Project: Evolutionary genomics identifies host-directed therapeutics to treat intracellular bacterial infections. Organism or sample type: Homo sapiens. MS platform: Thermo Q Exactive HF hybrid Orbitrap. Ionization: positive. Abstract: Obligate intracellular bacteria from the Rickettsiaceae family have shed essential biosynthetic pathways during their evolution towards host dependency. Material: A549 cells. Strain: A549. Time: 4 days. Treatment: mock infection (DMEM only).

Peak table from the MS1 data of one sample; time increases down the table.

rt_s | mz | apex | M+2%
525 | 926.7577 | 4.3e6 | 21
525 | 646.6500 | 2.9e6 | -
525 | 751.7651 | 1.7e6 | -
525 | 765.7811 | 1.7e6 | 14
525 | 694.6712 | 1.6e6 | 15
525 | 1336.9291 | 1.4e6 | 36
525 | 722.7139 | 1.2e6 | 11
526 | 648.6654 | 1.6e6 | 8
526 | 762.6613 | 8.9e5 | 17
527 | 1362.9450 | 5.8e6 | -
527 | 922.7238 | 1.3e6 | -
528 | 1363.9484 | 4.7e6 | 15
528 | 1367.8994 | 1.7e6 | -
530 | 967.8216 | 1.2e6 | 26
532 | 838.6926 | 1.3e6 | -
533 | 1388.9608 | 5.1e6 | 40
533 | 1393.9149 | 1.6e6 | 40
533 | 701.6060 | 1.5e6 | 12
533 | 696.6506 | 2.0e6 | 12
534 | 806.7599 | 8.7e5 | -
535 | 727.6213 | 3.6e6 | 14
536 | 722.6662 | 7.1e6 | 14
536 | 748.6818 | 2.3e6 | 23
537 | 753.6370 | 9.7e5 | 14
537 | 858.6942 | 2.9e6 | 17
537 | 788.6762 | 1.0e6 | -
537 | 749.7862 | 8.8e5 | 19
538 | 1414.9751 | 2.9e6 | -
538 | 884.7468 | 2.3e6 | -
538 | 864.7082 | 1.8e6 | -
538 | 1419.9295 | 9.0e5 | 46
538 | 662.6812 | 2.3e6 | 12
540 | 723.7704 | 5.8e6 | 15
540 | 737.7860 | 5.5e6 | 15
540 | 658.6476 | 2.7e6 | -
540 | 694.7187 | 1.3e6 | -
541 | 1376.9600 | 9.6e5 | 39
542 | 660.6658 | 2.1e6 | -
542 | 678.6763 | 8.2e6 | 12
542 | 779.7967 | 1.3e6 | 17
